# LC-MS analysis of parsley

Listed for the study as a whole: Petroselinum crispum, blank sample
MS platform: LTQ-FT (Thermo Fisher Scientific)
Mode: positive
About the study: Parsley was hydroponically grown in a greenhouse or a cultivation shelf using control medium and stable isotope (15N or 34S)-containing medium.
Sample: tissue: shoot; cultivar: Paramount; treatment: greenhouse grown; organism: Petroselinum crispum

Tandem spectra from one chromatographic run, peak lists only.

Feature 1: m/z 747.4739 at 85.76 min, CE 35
strong (>30%): 518.260 617.296 467.112 689.426 703.049 566.303 547.069 419.206 619.174 643.158 728.766 729.652 517.321 453.372 399.305 694.090
medium (5-30%): 550.518 683.865

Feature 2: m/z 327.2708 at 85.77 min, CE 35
strong (>30%): 311.160
medium (5-30%): 252.881 250.930 255.158 297.297 282.975 293.227 174.863
weak (<5%): 301.356 109.106 137.098 227.125 215.060 197.021 247.015 229.079 165.067 270.999

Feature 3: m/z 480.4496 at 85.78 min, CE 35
strong (>30%): 462.196
medium (5-30%): 419.111
weak (<5%): 265.182 463.047

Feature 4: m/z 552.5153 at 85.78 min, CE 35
strong (>30%): 534.334 521.326 535.387
medium (5-30%): 495.336 164.852 493.125 425.401 460.178 478.295 211.006 517.223 536.815 402.340 472.914 492.274 376.984 184.067 324.375

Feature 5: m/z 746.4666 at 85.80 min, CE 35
strong (>30%): 518.423 729.618 659.417
medium (5-30%): 516.972 535.655 469.502 687.400 575.495 453.408 584.720 396.367 467.107 515.513 589.294 580.239 711.095 259.015 309.269

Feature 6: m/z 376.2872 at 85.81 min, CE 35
strong (>30%): 358.434 359.208 320.081 330.320
medium (5-30%): 357.783 331.933 319.106 341.282 234.078 209.150 248.113 213.045 255.286 345.054 110.900 206.146 353.861 241.286

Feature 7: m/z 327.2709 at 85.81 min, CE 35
strong (>30%): 311.248 252.997
medium (5-30%): 250.727 177.083 255.111 288.000 283.273 297.111 249.188
weak (<5%): 301.084 229.011 136.876 240.966 185.039 183.032 285.198 269.206 215.174

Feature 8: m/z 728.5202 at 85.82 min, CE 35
strong (>30%): 710.707 599.580 643.853 711.468
medium (5-30%): 469.842 640.315 393.174 668.435 556.396 619.286 394.295 681.863 612.745 485.311 632.057 272.335 517.465 420.356

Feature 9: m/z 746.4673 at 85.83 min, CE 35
strong (>30%): 729.060 500.465 535.505 518.165 644.325
medium (5-30%): 635.247 328.238 711.424 411.332 363.400 661.516 541.538 409.481 647.638 266.322 625.549 683.638 517.122

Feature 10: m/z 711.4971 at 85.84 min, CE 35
strong (>30%): 599.586
medium (5-30%): 693.522
weak (<5%): 367.129 563.380 531.613 607.706 282.255 683.075 637.379 581.480 513.976 467.292 325.280 474.989 451.685 661.515 407.276 651.258

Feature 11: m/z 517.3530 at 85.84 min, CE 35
strong (>30%): 499.401
medium (5-30%): 443.396 425.277 407.354 481.281 461.395
weak (<5%): 307.305 227.113 389.337 473.415 329.329 387.156 271.045 331.242 255.242 187.024 433.198 257.148

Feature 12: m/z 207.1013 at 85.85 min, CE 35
strong (>30%): 176.021
medium (5-30%): 191.949 177.159 175.002 151.077 179.105 189.024
weak (<5%): 146.970 133.048 128.972 145.051

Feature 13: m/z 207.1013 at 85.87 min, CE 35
strong (>30%): 176.044
medium (5-30%): 175.154 192.007 177.116 179.017 151.084 189.005
weak (<5%): 147.012 133.092 144.977 128.915 165.152 88.981 164.210

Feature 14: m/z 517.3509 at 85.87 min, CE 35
strong (>30%): 499.323
medium (5-30%): 425.336 407.237 443.359 481.338 273.273 433.404
weak (<5%): 271.178 473.322 361.358 445.485 227.210 287.286 347.114 331.319 313.232 215.170 461.298

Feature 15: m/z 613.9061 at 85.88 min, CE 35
strong (>30%): 595.379 555.318 525.305
medium (5-30%): 251.168 441.315 381.373 567.403 442.297 539.174 583.338 596.232 318.130 467.337 411.424 236.234 478.881 483.160 572.174

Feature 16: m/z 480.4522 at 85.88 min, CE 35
strong (>30%): 462.196 339.338
medium (5-30%): 419.305
weak (<5%): 463.241 308.324

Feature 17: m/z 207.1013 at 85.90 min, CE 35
strong (>30%): 176.054
medium (5-30%): 175.142 192.048 177.040 179.088 151.031
weak (<5%): 189.036 146.992 133.102 145.077

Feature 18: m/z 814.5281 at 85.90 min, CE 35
strong (>30%): 795.571 652.359 556.168 796.652
medium (5-30%): 570.386 703.474 554.500 541.629 419.354 647.584 562.318 777.755 627.864 668.368 755.314 643.087 670.987 521.343

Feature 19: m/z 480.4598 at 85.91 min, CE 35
strong (>30%): 462.183 339.328
medium (5-30%): 419.225
weak (<5%): 308.326 197.909 422.347

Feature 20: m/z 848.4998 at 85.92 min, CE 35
strong (>30%): 633.433 816.226 489.386 652.076 830.860 685.147 654.368
medium (5-30%): 839.960 718.284 356.415 507.472 686.241 273.330 237.231 573.227 513.415 615.338 807.554

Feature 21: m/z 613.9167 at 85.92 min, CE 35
strong (>30%): 595.714 581.525 570.312
medium (5-30%): 553.737 483.078 325.271 481.243 407.259 309.217 251.224 411.230 521.139 385.011 597.320 383.347 441.246 352.273 401.203

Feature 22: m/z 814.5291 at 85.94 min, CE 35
strong (>30%): 652.250 375.135 796.759 769.957 796.049 733.288 247.148 778.276 370.121 566.362 751.054 670.750
medium (5-30%): 768.431 386.281 483.152 514.281 563.563 740.502

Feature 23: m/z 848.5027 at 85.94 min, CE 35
strong (>30%): 489.540 830.515 633.054
medium (5-30%): 816.466 606.222 471.214 634.053 586.651 620.583 437.327 760.160 726.972 806.663 654.369 795.270 644.247 756.551 686.630

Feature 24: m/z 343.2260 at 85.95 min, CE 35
strong (>30%): 325.277
medium (5-30%): 221.206 324.230 307.303 163.002 263.212 287.216 269.112 245.186
weak (<5%): 209.061 123.026 203.172 145.133 165.033 135.047 109.059 191.125 149.074

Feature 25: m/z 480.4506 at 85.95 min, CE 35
strong (>30%): 462.194 339.353
medium (5-30%): 419.166
weak (<5%): 265.301 436.975

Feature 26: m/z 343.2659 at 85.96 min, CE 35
strong (>30%): 325.186
medium (5-30%): 221.081 263.133 307.284 163.168 144.964 245.119 287.254
weak (<5%): 297.324 123.041 259.256 249.152 286.245 209.157 269.191 203.072 301.188 150.990

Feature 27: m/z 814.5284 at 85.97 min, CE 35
strong (>30%): 796.823 435.319 505.534 319.005 634.304 715.333 532.505 482.395 604.300 378.092 326.129 689.663 654.399 681.500 457.236 299.128
medium (5-30%): 593.874 740.733

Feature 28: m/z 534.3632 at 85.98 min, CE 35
strong (>30%): 516.589 499.370
medium (5-30%): 498.200 502.974 460.398 473.390 184.116 515.467 324.222 383.240 474.484 355.048 421.289 307.103 422.325 488.380 475.275 279.180

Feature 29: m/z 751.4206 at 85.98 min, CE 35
strong (>30%): 491.361 501.260
medium (5-30%): 492.438
weak (<5%): 283.169 733.549 589.534 451.319 691.404 271.105 502.267 719.593 670.103 415.094 543.269

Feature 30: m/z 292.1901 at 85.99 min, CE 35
strong (>30%): 274.098
medium (5-30%): 264.221 275.030 232.196 257.219 260.085 246.160 190.131 198.251 250.188 255.226 204.222 144.129
weak (<5%): 278.137 261.187 93.063 166.065 199.023

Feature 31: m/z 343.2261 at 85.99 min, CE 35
strong (>30%): 325.087
medium (5-30%): 221.196 263.173 145.109 287.211 307.174 245.084 269.109 163.125 209.181
weak (<5%): 150.837 135.009 191.223 123.017 286.268 203.172 206.937 296.939

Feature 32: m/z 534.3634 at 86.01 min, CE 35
strong (>30%): 516.210 409.015 473.312 517.184
medium (5-30%): 498.309 367.935 178.936 499.297 313.198 448.296 281.075 183.954 461.263 310.977 451.221 153.040 354.813 418.238

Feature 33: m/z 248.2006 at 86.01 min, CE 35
strong (>30%): 121.971 104.935

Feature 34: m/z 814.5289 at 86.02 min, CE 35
strong (>30%): 473.105 717.295 639.337 587.505 405.010 797.352 667.252 397.346 413.250 391.317 708.499 655.522 557.414 585.478 633.287 325.382 329.191 757.836

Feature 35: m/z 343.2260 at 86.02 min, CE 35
strong (>30%): 325.262 221.144
medium (5-30%): 263.228 307.324 163.093 145.011 287.200 209.019 269.166 245.060
weak (<5%): 134.934 161.091 233.155 165.064 109.044 159.070 243.249 203.123

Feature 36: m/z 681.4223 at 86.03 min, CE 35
strong (>30%): 301.159 549.078
medium (5-30%): 663.483 286.064 594.967
weak (<5%): 645.387 479.344 603.536 621.471 287.063 431.026 357.245 258.170 271.896 353.327 323.024 505.143 275.282

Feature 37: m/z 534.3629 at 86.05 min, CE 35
strong (>30%): 516.204 498.720 517.340 355.164 503.295 473.197
medium (5-30%): 505.412 424.237 408.386 416.428 323.243 476.115 320.090 279.178 515.191 387.353 419.285 183.005

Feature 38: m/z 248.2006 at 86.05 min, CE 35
strong (>30%): 121.962 104.965

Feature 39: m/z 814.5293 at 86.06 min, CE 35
strong (>30%): 639.294 797.093 669.313
medium (5-30%): 743.453 523.210 342.974 698.331 507.053 551.148 717.131 685.357 783.565 369.285 506.334 423.267 280.777 475.250 703.343

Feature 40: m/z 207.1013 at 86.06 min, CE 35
strong (>30%): 177.059 176.132
medium (5-30%): 193.131 177.999 180.152
weak (<5%): 152.095 175.140 192.128 148.107 151.074 190.151 179.052 147.159

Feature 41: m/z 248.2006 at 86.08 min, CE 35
strong (>30%): 121.928 104.910

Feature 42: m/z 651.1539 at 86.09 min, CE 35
strong (>30%): 271.088 519.166
medium (5-30%): 565.146 432.986
weak (<5%): 475.064 403.126 632.784 501.178 313.200

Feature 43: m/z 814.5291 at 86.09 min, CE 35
strong (>30%): 585.300 781.297 677.480 739.217 473.330 797.327 449.196 798.895 779.401 551.665 557.215 481.310 505.347 375.416 679.093 281.220 769.614 533.519

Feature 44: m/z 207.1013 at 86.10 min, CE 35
strong (>30%): 177.067 176.072
medium (5-30%): 193.045 178.042 180.089
weak (<5%): 191.916 152.019 174.964 148.088 179.012 190.039 151.037 166.110

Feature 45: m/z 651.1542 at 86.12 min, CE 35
strong (>30%): 271.128 519.088
weak (<5%): 432.990 565.045 475.245 403.219 633.248 501.292 519.891 591.315 632.302

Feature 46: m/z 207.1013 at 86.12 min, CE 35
strong (>30%): 177.019
medium (5-30%): 176.009 193.107 178.038 180.117
weak (<5%): 152.043 192.211 174.963 148.038 151.150 179.227 190.066

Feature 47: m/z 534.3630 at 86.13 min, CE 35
strong (>30%): 517.403 475.462 499.704
medium (5-30%): 473.293 461.197 356.155 489.449 323.191 281.067 313.162 474.432 435.357 464.677 391.413 326.796 251.092 421.497 370.130

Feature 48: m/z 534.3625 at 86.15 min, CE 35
strong (>30%): 517.155 475.495 461.518 356.230 477.444
medium (5-30%): 447.465 499.383 252.887 518.292 335.132 349.344 225.278 421.148 473.886 491.548 255.143 500.405 406.840

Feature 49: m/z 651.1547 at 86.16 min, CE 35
strong (>30%): 271.120 519.158
medium (5-30%): 565.150 433.019
weak (<5%): 475.030 501.060 403.191 632.844

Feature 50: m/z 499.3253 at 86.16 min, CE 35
strong (>30%): 337.295 481.231 445.361
medium (5-30%): 463.265 353.301 371.304 263.205 427.262 245.179 389.347 305.174 379.253 425.341 407.459
weak (<5%): 335.356 279.278 343.320 174.961

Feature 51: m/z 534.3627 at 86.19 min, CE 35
strong (>30%): 517.426 477.378 363.153 475.292 461.289
medium (5-30%): 447.385 500.283 356.235 499.350 305.835 301.109 320.207 437.802 255.041 223.224 419.222 361.985 351.371

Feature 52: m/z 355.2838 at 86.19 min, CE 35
strong (>30%): 337.315 263.243 245.159
medium (5-30%): 314.280 281.232 149.077 332.184
weak (<5%): 340.246 267.057 295.256 265.215 163.022 165.090 319.311 299.154 192.866 123.017 175.141

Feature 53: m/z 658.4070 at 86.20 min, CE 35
strong (>30%): 517.453 640.611
medium (5-30%): 337.243 615.217 306.314
weak (<5%): 640.009 431.347 378.227 560.516

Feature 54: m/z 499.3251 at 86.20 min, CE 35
strong (>30%): 337.352 481.348 445.286 463.367
medium (5-30%): 371.239 245.292 353.267 263.193 389.256 407.336 427.268 335.312 305.314 317.333 163.145 329.300 311.116 367.163

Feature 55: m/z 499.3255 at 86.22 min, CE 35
strong (>30%): 337.307 481.386 445.430
medium (5-30%): 463.393 371.344 245.286 263.272 353.323 389.330 407.425 343.338 335.170 329.344 317.346 425.272 365.288 427.340 347.291

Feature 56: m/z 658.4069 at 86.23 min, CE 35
strong (>30%): 517.339 640.411
medium (5-30%): 337.306 615.320 306.365
weak (<5%): 431.363 365.251 237.174 360.236 614.653 353.074 560.550

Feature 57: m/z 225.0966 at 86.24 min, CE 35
strong (>30%): 210.162 207.029 183.886
medium (5-30%): 183.030 197.116 208.977 189.083 147.019 178.912 181.061 137.063 194.995 164.986 104.954 110.924 167.043
weak (<5%): 168.932 100.087

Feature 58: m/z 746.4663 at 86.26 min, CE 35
strong (>30%): 517.291 704.989
medium (5-30%): 499.387 574.411 660.361 728.442 727.654 607.360 531.359 453.089 570.105 529.483 698.644 700.619 682.739 632.366 535.523 446.019

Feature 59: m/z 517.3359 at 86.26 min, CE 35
strong (>30%): 499.295
medium (5-30%): 443.350 253.240 425.318 407.299 273.335 481.415 459.287
weak (<5%): 417.185 433.031 255.137 461.472 331.235 271.112 473.722 325.011 285.071 327.167

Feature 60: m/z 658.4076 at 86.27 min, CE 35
strong (>30%): 517.400 640.412
medium (5-30%): 337.336 615.285 306.349 431.395
weak (<5%): 560.491 237.197 365.320 396.224 335.054

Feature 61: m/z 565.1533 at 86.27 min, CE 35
strong (>30%): 271.109 433.046
weak (<5%): 403.273 547.250

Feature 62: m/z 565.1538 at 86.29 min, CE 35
strong (>30%): 271.069 433.115
weak (<5%): 403.153 547.439

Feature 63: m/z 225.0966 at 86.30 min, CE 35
strong (>30%): 183.976 210.062 207.060
medium (5-30%): 183.238 197.117 209.208 105.065 165.042 169.027 140.966 128.156 122.988 204.978 189.085 162.191 147.131 166.976 202.052

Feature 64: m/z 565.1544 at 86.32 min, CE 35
strong (>30%): 271.063 433.079
weak (<5%): 403.153 547.373

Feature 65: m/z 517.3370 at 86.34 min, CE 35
strong (>30%): 499.326
medium (5-30%): 253.199 407.374 255.049 443.364 385.130 329.273 425.435 267.176 499.954 327.092 270.976
weak (<5%): 369.413 265.300 337.399 331.194 457.270 481.433

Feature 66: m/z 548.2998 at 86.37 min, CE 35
strong (>30%): 248.149 512.775
medium (5-30%): 529.298 530.465 489.349 279.236 531.287 323.008 355.046 459.466 263.240 395.126 233.049 353.348
weak (<5%): 514.497 461.273 490.336 488.276

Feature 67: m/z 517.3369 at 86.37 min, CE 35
strong (>30%): 499.334 253.159
medium (5-30%): 271.084 443.165 407.246 425.380 459.383 463.454 481.235 429.302 255.224 265.159 361.216 385.345 483.376 473.359 417.500 311.241

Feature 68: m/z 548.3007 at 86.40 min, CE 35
strong (>30%): 248.235 530.282
medium (5-30%): 529.272 301.022 512.918 251.010 531.184 322.943 340.735 485.676 520.286 470.467 337.357 489.407
weak (<5%): 366.006 218.944 507.222 305.293

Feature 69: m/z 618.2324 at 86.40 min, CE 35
strong (>30%): 600.940
medium (5-30%): 560.956 361.278 429.223 347.321 545.378 337.321 521.525 413.146 575.332 531.206 317.313 569.556 473.359 557.355 552.983 305.057 283.120

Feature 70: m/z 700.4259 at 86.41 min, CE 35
strong (>30%): 503.415 682.541 400.292 485.362 681.723 631.055
medium (5-30%): 691.780 580.300 475.409 277.260 452.330 405.133 295.228 364.780 683.668 629.220 646.170 656.564

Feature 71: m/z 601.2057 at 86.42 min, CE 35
strong (>30%): 233.124 583.319 582.407 555.227 300.940 450.540 271.340 270.223
medium (5-30%): 541.273 542.202 584.515 565.330 557.015 508.336 235.071 339.212 554.133 529.710

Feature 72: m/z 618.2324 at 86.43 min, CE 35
strong (>30%): 601.367 573.316 600.411 353.672 293.196 431.373 505.500 561.074 253.237 529.379 341.396 559.236 287.297
medium (5-30%): 543.561 563.294 469.223 429.151 403.709

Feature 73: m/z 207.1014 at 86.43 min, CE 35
strong (>30%): 176.030
medium (5-30%): 192.010 177.047 175.016 179.023 151.098
weak (<5%): 188.972 147.052 133.110

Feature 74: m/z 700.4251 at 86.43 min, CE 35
strong (>30%): 503.411 682.291 485.328 683.050 400.056 445.409
medium (5-30%): 397.313 357.077 665.367 415.307 402.225 647.200 319.084 553.455 377.684 311.292 282.756 525.445
